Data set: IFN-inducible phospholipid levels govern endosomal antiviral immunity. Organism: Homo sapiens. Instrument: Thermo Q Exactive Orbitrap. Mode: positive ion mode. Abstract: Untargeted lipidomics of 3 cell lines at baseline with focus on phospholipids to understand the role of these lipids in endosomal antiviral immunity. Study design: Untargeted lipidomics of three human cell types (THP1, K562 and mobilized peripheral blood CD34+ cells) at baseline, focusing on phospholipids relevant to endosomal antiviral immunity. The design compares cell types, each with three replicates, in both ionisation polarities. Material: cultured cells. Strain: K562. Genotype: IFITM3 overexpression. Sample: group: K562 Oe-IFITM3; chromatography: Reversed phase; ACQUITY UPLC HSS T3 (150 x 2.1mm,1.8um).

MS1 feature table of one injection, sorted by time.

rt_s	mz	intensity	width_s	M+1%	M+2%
310	165.1387	6.0e3	9	-	-
311	500.2773	5.0e4	4	-	-
311	249.2484	1.2e4	33	-	-
311	132.1807	7.9e3	19	-	-
311	232.1448	5.9e3	8	-	-
312	441.3321	2.4e4	6	-	-
312	630.4789	2.4e4	4	-	-
312	400.3059	2.0e4	4	-	-
312	556.2884	1.4e4	4	-	-
312	183.1772	9.6e3	115	-	-
312	126.0913	7.8e3	7	-	-
312	163.1231	6.9e3	28	-	-
312	151.1231	6.8e3	22	-	-
313	179.0354	1.9e4	353	-	-
313	141.1337	1.4e4	16	-	-
313	298.2378	6.7e3	11	-	-
313	196.1811	5.7e3	7	-	-
314	625.3137	4.1e4	4	-	-
314	196.1891	9.7e3	73	-	-
315	291.2530	3.2e4	4	-	-
315	507.3694	8.3e3	7	-	-
315	586.4527	2.4e4	7	-	-
315	308.2797	1.7e4	4	-	-
315	132.1343	1.5e4	22	-	-
315	864.6260	9.8e3	4	-	-
315	313.2360	9.5e3	8	-	-
315	433.3319	9.4e3	4	-	-
315	263.2371	6.7e3	16	-	-
317	248.2374	4.9e4	37	-	-
317	528.2934	2.4e4	4	-	-
317	325.2273	2.2e4	4	-	-
317	235.2332	2.0e4	31	-	-
317	219.0542	1.0e4	276	-	-
317	683.4341	9.6e3	20	-	-
317	719.5049	7.4e3	13	-	-
317	164.1436	6.5e3	9	-	-
317	255.2064	6.2e3	22	-	-
317	231.2513	5.4e4	48	-	-
317	356.2796	1.5e4	4	-	-
317	173.1173	7.7e3	9	-	-
317	141.9892	6.1e3	5	-	-
319	397.3061	1.1e4	4	-	-
319	288.2898	7.8e3	7	-	-
319	167.1068	7.1e3	37	-	-
319	347.3633	7.4e4	50	22	-
319	268.2635	2.5e4	9	-	-
319	216.0910	7.6e3	11	-	-
319	593.4354	7.2e3	13	-	-
320	494.3242	2.3e4	4	-	-
320	655.3817	2.0e4	22	34	-
320	463.3426	1.7e4	4	-	-
320	186.1854	6.8e3	16	-	-
321	333.3476	2.9e4	49	25	-
321	542.4263	2.9e4	7	-	-
321	675.4790	8.8e3	15	-	-
321	205.1105	6.7e3	13	-	-
321	252.2278	6.6e3	6	-	-
322	247.2269	2.3e4	6	-	-
322	611.3551	1.9e4	22	-	-
322	639.4079	1.6e4	15	-	-
322	200.2373	9.8e3	29	-	-
322	169.1775	9.3e3	20	-	-
322	183.1942	9.1e3	31	-	-
322	183.1494	5.9e3	20	-	-
323	385.1783	4.8e4	15	21	-
323	595.3818	1.8e4	22	-	-
323	515.0081	1.0e4	9	-	-
323	249.2428	9.7e3	64	-	-
323	181.0330	8.9e3	97	-	-
323	302.9742	6.4e3	15	-	-
324	864.6251	2.1e4	4	-	-
324	318.3003	1.9e4	29	-	-
324	584.4732	1.3e4	4	-	-
324	482.3243	1.2e4	6	-	-
324	312.2532	9.9e3	6	-	-
324	225.1849	7.3e3	38	-	-
324	196.1812	6.0e3	7	-	-
325	444.2991	3.6e4	5	-	-
325	498.4003	3.2e4	6	30	-
325	364.3422	3.0e4	5	-	-
325	540.4471	2.6e4	4	-	-
325	347.3158	2.6e4	4	-	-
325	631.4531	1.2e4	22	-	-
325	457.3208	9.9e3	13	-	-
325	496.9005	9.7e3	73	-	-
325	736.5202	9.6e3	21	-	-
325	780.5464	9.1e3	15	-	-
326	655.3161	3.4e4	4	-	-
326	532.3518	3.2e4	4	-	-
326	496.4208	2.5e4	4	-	-
326	576.3776	1.5e4	4	-	-
326	157.0973	7.2e3	28	-	-
326	238.2278	6.8e3	9	-	-
326	187.1442	6.5e3	14	-	-
326	488.3253	5.2e4	4	-	-
326	820.5989	4.2e4	5	37	-
326	452.3945	2.7e4	4	-	-
326	408.3684	2.2e4	4	-	-
326	567.3297	2.1e4	23	-	-
326	127.1255	1.5e4	4	-	-
326	259.0968	8.6e3	33	-	-
326	168.1133	6.8e3	17	-	-
328	544.3402	1.4e4	4	-	-
328	239.9777	7.8e3	15	-	-
328	548.4065	3.3e4	22	-	-
328	411.0938	2.8e4	4	-	-
328	520.3399	2.7e4	5	-	-
328	223.0638	2.0e4	4	-	-
328	552.3593	1.0e4	20	-	-
328	400.3517	9.3e3	30	-	-
328	171.1323	8.2e3	73	-	-
328	384.3344	7.9e3	241	-	-
328	314.2694	6.3e3	6	-	-
330	297.0826	2.0e4	4	-	-
330	389.1119	2.0e4	4	-	-
330	169.1774	7.1e3	10	-	-
330	139.0868	7.0e3	11	-	-
330	776.5729	7.9e4	5	38	-
330	454.3740	2.8e4	7	-	-
330	428.3849	1.3e4	33	-	-
330	140.9914	7.6e3	29	-	-
331	127.1268	1.6e4	27	-	-
331	618.4210	7.0e3	6	-	-
332	551.3557	3.3e4	22	-	-
332	504.3802	2.9e4	22	-	-
332	587.4267	2.2e4	22	-	-
332	568.3376	1.7e4	9	-	-
332	163.0390	1.3e4	4	-	-
332	456.3373	9.9e3	9	-	-
332	392.2878	9.4e3	22	-	-
332	156.0788	9.3e3	40	-	-
332	137.1075	7.9e3	46	-	-
332	213.1486	7.5e3	8	-	-
332	151.1231	6.7e3	5	-	-
333	692.4945	1.3e4	18	-	-
334	132.1332	2.3e4	42	-	-
334	393.2399	1.9e4	6	-	-
334	343.2956	7.9e3	29	-	-
334	142.1446	6.9e3	6	-	-
334	501.3803	6.8e3	13	-	-
334	132.1218	6.7e3	10	-	-
335	604.4059	1.4e4	16	-	-
335	238.0152	7.1e3	20	-	-
335	295.2268	7.0e3	31	-	-
335	372.3475	6.5e3	5	-	-
335	672.5255	6.0e3	5	-	-
335	238.0357	5.9e3	4	-	-
336	507.3296	8.3e4	20	26	-
336	543.4006	5.1e4	22	34	-
336	523.3035	2.4e4	20	29	-
336	410.3477	2.2e4	6	-	-
336	249.2486	1.4e4	15	-	-
336	127.1279	1.1e4	6	-	-
336	285.2254	7.2e3	13	-	-
337	482.3243	3.5e4	4	-	-
337	403.2327	1.4e4	8	-	-
337	529.4303	1.1e4	4	-	-
337	572.4533	1.0e4	13	-	-
337	189.1388	6.7e3	11	-	-
337	308.2949	6.5e3	4	-	-
337	132.1465	6.0e3	9	-	-
337	666.4342	6.1e4	5	48	-
337	544.3400	3.2e4	4	-	-
337	155.1069	7.6e3	16	-	-
337	244.1910	7.4e3	67	-	-
337	167.1181	6.6e3	26	-	-
339	478.2930	2.7e4	4	-	-
339	470.3508	1.0e4	11	-	-
339	486.3784	1.2e4	18	-	-
339	227.2008	1.2e4	436	-	-
339	922.6670	8.2e3	7	-	-
339	216.0909	7.5e3	15	-	-
339	238.2278	6.3e3	10	-	-
341	520.3402	8.4e4	4	24	-
341	464.3066	2.0e4	20	-	-
341	528.4265	1.8e4	23	-	-
341	724.4395	9.2e3	11	-	-
341	181.0332	8.2e3	13	-	-
341	370.3317	7.3e3	17	-	-
341	372.3473	7.5e3	8	-	-
342	141.1329	1.7e4	40	-	-
342	197.1917	1.7e4	22	-	-
342	648.4680	1.2e4	22	-	-
342	349.2948	9.3e3	4	-	-
342	225.1486	7.4e3	9	-	-
343	463.3030	6.8e4	21	-	-
343	288.2898	1.9e4	7	-	-
343	479.2772	1.5e4	21	-	-
343	191.1544	1.2e4	451	-	-
343	235.2285	1.1e4	49	-	-
343	448.3382	1.1e4	13	-	-
343	382.3428	9.7e3	31	-	-
343	366.3216	8.8e3	5	-	-
343	214.1803	8.6e3	29	-	-
343	182.1905	6.9e3	7	-	-
343	155.1009	6.2e3	7	-	-
344	834.6146	2.2e4	13	-	-
344	484.3998	1.6e4	22	-	-
344	878.6407	1.3e4	16	-	-
344	197.2105	1.0e4	21	-	-
344	197.1539	1.0e4	453	-	-
344	257.2670	7.6e3	74	-	-
344	283.2264	7.1e3	33	-	-
344	169.1774	6.9e3	9	-	-
344	205.1106	6.7e3	15	-	-
345	192.1384	8.7e3	80	-	-
345	324.2898	8.6e3	8	-	-
345	127.0869	8.4e3	83	-	-
345	177.1388	7.3e3	11	-	-
345	435.2510	7.0e3	15	-	-
346	163.1231	7.7e3	31	-	-
346	369.1252	7.6e3	18	-	-
346	277.2163	7.1e3	16	-	-
347	502.2930	6.9e4	5	-	-
347	621.3972	1.9e4	4	-	-
347	604.4421	1.4e4	18	-	-
347	835.6182	1.3e4	11	-	-
347	530.2879	1.3e4	4	-	-
347	560.4155	1.1e4	16	-	-
347	426.3246	8.2e3	11	-	-
347	178.0500	7.0e3	27	-	-
348	419.2768	4.0e4	20	31	-
348	397.2950	2.7e4	22	26	-
348	632.4357	8.0e3	8	-	-
348	157.0973	6.7e3	7	-	-
348	198.1986	1.3e4	22	-	-
348	362.9572	9.1e3	33	-	-
348	392.2878	8.4e3	82	-	-
348	151.1232	8.3e3	11	-	-
348	618.4209	7.2e3	10	-	-
348	213.1852	7.0e3	18	-	-
348	223.1540	6.9e3	22	-	-
348	446.2369	6.5e3	11	-	-
350	478.2932	5.1e4	4	26	-
350	197.2108	1.4e4	7	-	-
350	172.1697	6.3e3	5	-	-
350	790.5886	4.1e4	12	45	-
350	570.3559	2.7e4	4	-	-
350	127.1279	1.0e4	4	-	-
350	838.5585	9.2e3	17	-	-
350	351.0017	8.0e3	7	-	-
350	196.1811	7.0e3	19	-	-
350	204.0900	6.3e3	11	-	-
352	577.3715	2.7e4	4	-	-
352	458.3140	1.7e4	4	-	-
352	199.1694	1.3e4	42	-	-
352	561.3974	1.3e4	4	-	-
352	181.0331	7.8e3	13	-	-
352	183.1018	7.2e3	15	-	-
352	178.1592	6.4e3	5	-	-
352	466.3295	4.1e4	7	-	-
352	510.4365	2.0e4	4	-	-
352	378.3578	1.7e4	4	-	-
352	508.3386	1.1e4	5	-	-
352	265.2164	1.0e4	244	-	-
352	144.1021	9.5e3	333	-	-
352	302.9742	9.0e3	22	92	-
352	211.1937	7.8e3	7	-	-
352	262.1502	7.0e3	9	-	-
352	227.2118	6.7e3	18	-	-
352	156.1021	6.3e3	7	-	-
353	746.5625	6.9e4	13	42	-
353	352.2636	3.9e4	7	36	-
353	502.3434	2.3e4	4	-	-
353	546.3696	1.9e4	4	-	-
353	400.3416	1.4e4	4	-	-
353	235.2505	1.0e4	14	-	-
353	225.1486	7.7e3	9	-	-
353	218.1906	7.0e3	16	-	-
353	140.9914	6.7e3	9	-	-
354	370.2953	5.0e4	22	23	-
354	302.3055	4.0e4	32	21	-
354	220.9711	1.2e4	269	-	-
354	516.3896	8.4e3	13	-	-
354	204.9398	7.2e3	7	-	-
354	139.0868	6.7e3	21	-	-
354	155.1007	6.7e3	4	-	-
355	198.1986	1.5e4	59	-	-
355	789.5465	8.0e3	9	-	-
355	171.1129	6.1e3	15	-	-
356	411.3218	4.5e4	24	-	-
356	518.3219	1.6e4	4	-	-
356	227.1279	1.1e4	22	-	-
356	452.3218	1.1e4	31	-	-
356	375.2507	1.1e4	20	-	-
356	184.0734	9.5e3	8	-	-
356	230.1400	9.2e3	23	-	-
356	211.1694	9.1e3	21	-	-
356	238.2279	7.5e3	11	-	-
357	533.3463	2.9e4	4	-	-
357	517.3713	2.4e4	4	-	-
357	702.5362	9.9e4	14	43	-
357	475.2974	6.1e4	5	30	-
357	492.3237	4.2e4	4	-	-
357	591.4035	1.9e4	4	-	-
357	197.1921	1.9e4	16	-	-
357	249.2486	1.5e4	8	-	-
357	237.1375	7.7e3	9	-	-
357	235.1696	7.6e3	11	-	-
357	343.2956	7.3e3	38	-	-
357	228.1595	7.1e3	8	-	-
357	165.1388	6.1e3	7	-	-
359	528.3086	2.3e4	4	-	-
359	426.3694	2.1e4	19	-	-
359	141.1330	1.5e4	18	-	-
359	177.1388	5.9e3	7	-	-
359	491.2923	4.5e4	4	-	-
359	169.1643	1.0e4	37	-	-
359	384.3347	9.8e3	40	-	-
359	214.1803	6.6e3	11	-	-
361	632.4364	1.5e4	9	-	-
361	762.5269	7.2e3	18	-	-
361	179.0479	5.9e3	9	-	-
361	328.3211	2.8e4	14	-	-
361	546.3557	2.2e4	4	-	-
361	578.9035	1.0e4	39	-	-
361	474.2683	7.9e3	16	-	-
361	216.0909	6.6e3	13	-	-
361	184.8891	6.0e3	8	-	-
361	314.2691	5.8e3	9	-	-
362	473.3451	5.5e4	6	-	-
362	509.4165	2.9e4	4	-	-
362	451.3628	2.4e4	4	-	-
362	489.3189	1.9e4	6	-	-
362	326.2691	9.7e3	28	-	-
362	198.1603	7.4e3	7	-	-
362	277.2163	6.4e3	9	-	-
362	183.1790	6.2e3	6	-	-
363	210.2046	3.8e4	73	-	-
363	526.3143	2.3e4	12	-	-
363	466.3294	1.5e4	4	-	-
363	239.2005	8.6e3	141	-	-
363	457.4114	8.5e3	4	-	-
363	288.2535	6.9e3	11	-	-
364	399.3583	4.3e4	5	24	-
364	126.0916	8.2e3	55	-	-
365	187.1442	9.2e3	93	-	-
365	238.2279	7.4e3	22	-	-
365	210.1969	6.7e3	16	-	-
366	524.3350	3.5e4	4	-	-
366	594.3765	1.4e4	8	56	-
366	515.0080	6.9e3	9	-	-
367	197.2107	1.4e4	22	-	-
367	127.1279	1.2e4	5	-	-
367	185.1730	7.6e3	25	-	-
367	151.1232	6.8e3	7	-	-
368	518.3220	9.1e4	4	26	-
368	407.3369	4.6e4	4	-	-
368	225.1849	8.1e3	30	-	-
368	129.1105	6.3e3	11	-	-
368	429.3189	8.2e4	4	24	-
368	465.3901	7.4e4	4	26	-
368	184.0735	8.3e3	15	-	-
368	196.1811	7.8e3	12	-	-
368	156.1021	6.6e3	10	-	-
368	244.1910	6.2e3	5	-	-
370	522.3558	6.7e4	5	26	-
370	141.0912	8.4e3	8	-	-
370	195.0879	7.0e3	18	-	-
370	156.0788	6.5e3	12	-	-
370	199.2079	2.2e4	66	-	-
370	204.0525	7.6e3	13	-	-
372	235.2503	1.0e4	13	-	-
372	171.1129	6.2e3	10	-	-
372	855.5867	1.1e4	6	-	-
372	591.3878	9.9e3	11	-	-
372	646.4526	9.2e3	5	-	-
372	142.1446	8.3e3	44	-	-
372	369.4288	7.1e3	12	-	-
372	254.2479	7.1e3	10	-	-
372	157.0973	7.0e3	32	-	-
372	155.1069	6.9e3	18	-	-
372	223.1541	6.6e3	22	-	-
372	183.1795	6.0e3	7	-	-
373	433.3319	9.9e3	5	-	-
373	205.1106	7.3e3	29	-	-
373	184.8891	7.0e3	14	-	-
373	211.1331	6.8e3	9	-	-
373	196.1891	6.7e3	16	-	-
374	452.3220	1.0e4	15	-	-
374	195.1382	7.7e3	21	-	-
374	292.8763	5.9e3	9	-	-
375	363.3105	8.3e4	4	21	-
375	421.3637	7.1e4	5	22	-
375	385.2925	3.5e4	5	-	-
375	450.4154	1.9e4	4	-	-
375	477.3598	1.5e4	6	-	-
375	197.2127	1.3e4	7	-	-
376	476.3584	2.7e4	10	-	-
376	441.3207	2.1e4	11	-	-
376	805.6076	1.3e4	7	-	-
377	454.2931	1.5e4	4	-	-
377	197.1936	1.5e4	6	-	-
377	531.3870	8.4e3	11	-	-
378	550.3503	1.7e4	4	-	-
378	547.3605	1.3e4	10	-	-
378	163.1231	8.0e3	13	-	-
378	254.9827	7.7e3	14	-	-
378	137.1075	7.7e3	11	-	-
378	288.2535	7.5e3	12	-	-
